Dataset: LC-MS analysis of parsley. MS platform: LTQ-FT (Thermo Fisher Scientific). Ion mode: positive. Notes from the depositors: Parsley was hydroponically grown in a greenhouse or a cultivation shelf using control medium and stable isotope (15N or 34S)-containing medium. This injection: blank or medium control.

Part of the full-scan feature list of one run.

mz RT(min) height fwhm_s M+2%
283.2632 28.40 1.3e3 249 -
198.1853 28.51 1.6e3 84 -
227.9829 28.73 1.5e3 61 -
649.9657 28.73 1.5e3 55 -
795.6563 28.78 9.8e2 288 -
552.4712 28.84 1.6e3 42 -
736.6261 28.84 1.2e3 39 -
1381.1354 28.84 1.2e3 90 -
613.8437 28.89 2.0e3 39 -
581.5407 28.89 1.8e3 58 -
552.4605 28.89 1.7e3 23 -
690.5752 28.89 1.7e3 39 -
649.9503 28.89 1.6e3 23 -
526.1582 28.89 1.6e3 58 -
480.4024 28.89 1.3e3 26 -
409.2324 28.89 1.1e3 29 -
502.2384 28.89 1.1e3 23 -
736.6021 28.89 1.1e3 39 -
441.9712 28.89 9.8e2 61 -
1381.0877 28.94 1.1e3 32 -
227.9829 29.00 1.5e3 26 -
552.4536 29.05 1.3e3 16 -
198.1853 29.16 1.6e3 45 -
552.4871 29.37 1.9e3 97 -
581.5623 29.37 1.8e3 36 -
526.1746 29.37 1.7e3 65 -
480.4227 29.37 1.3e3 84 -
613.8773 29.48 1.8e3 26 -
690.6100 29.48 1.5e3 23 -
736.6465 29.48 1.3e3 29 -
324.2170 29.54 1.1e3 369 -
581.5712 29.59 1.6e3 45 -
552.4942 29.59 1.6e3 48 -
232.9802 29.64 3.1e3 45 -
1381.1572 29.64 1.0e3 39 -
613.8852 29.70 1.5e3 23 -
526.1889 29.70 1.3e3 26 -
199.9880 29.75 1.7e3 184 -
711.5624 29.75 1.1e3 162 -
736.6378 29.80 1.5e3 71 -
526.1819 29.80 1.4e3 39 -
690.6029 29.86 1.6e3 29 -
198.1852 29.86 1.6e3 19 -
294.2639 29.91 1.3e3 350 -
613.8603 29.97 2.1e3 19 -
581.5518 29.97 1.9e3 42 -
552.4770 29.97 1.9e3 36 -
526.1679 29.97 1.8e3 52 -
480.4158 29.97 1.3e3 61 -
441.9824 29.97 9.8e2 23 -
198.1853 30.13 1.7e3 26 -
232.9802 30.29 2.2e3 26 -
227.9829 30.29 1.8e3 39 -
613.8649 30.34 2.2e3 16 -
526.1744 30.34 1.7e3 32 -
480.4211 30.34 1.4e3 45 -
409.2480 30.34 1.2e3 32 -
502.2539 30.34 1.2e3 23 -
381.0249 30.34 1.1e3 23 -
441.9851 30.34 1.0e3 23 -
581.5653 30.40 1.8e3 32 -
198.1851 30.45 1.5e3 29 -
313.3103 30.45 1.4e3 2578 -
274.0068 30.61 2.1e3 55 -
613.8807 30.61 2.1e3 36 -
649.9893 30.61 1.5e3 32 -
502.2674 30.61 1.0e3 65 -
409.2560 30.61 1.0e3 42 -
581.5706 30.67 1.8e3 39 -
526.1862 30.67 1.8e3 32 -
480.4306 30.67 1.4e3 58 -
736.6506 30.67 1.1e3 42 -
473.4202 30.67 1.0e3 343 -
789.2642 30.67 9.8e2 45 -
526.1753 30.83 1.6e3 48 -
649.9775 30.83 1.6e3 36 -
381.0278 30.83 1.0e3 65 -
409.2509 30.83 1.0e3 19 -
502.2606 30.83 1.0e3 29 -
613.8671 30.88 2.1e3 48 -
480.4250 30.88 1.4e3 87 -
198.1853 30.94 1.8e3 48 -
637.5256 30.94 1.4e3 758 -
552.4931 30.99 1.6e3 68 -
526.1833 30.99 1.5e3 32 -
287.2218 31.04 1.3e3 87 -
437.3456 31.10 2.8e3 871 -
795.6564 31.10 1.1e3 308 -
199.9880 31.21 1.8e3 45 -
232.9802 31.26 2.0e3 19 -
227.9829 31.26 1.8e3 39 -
480.4379 31.26 9.8e2 45 -
227.9828 31.47 1.8e3 13 -
199.9879 31.53 1.9e3 32 -
232.9802 31.53 1.9e3 19 -
552.5053 31.53 1.9e3 19 -
690.6277 31.53 1.6e3 16 -
613.8812 31.64 2.0e3 45 -
552.4940 31.64 1.7e3 26 -
649.9911 31.64 1.5e3 49 -
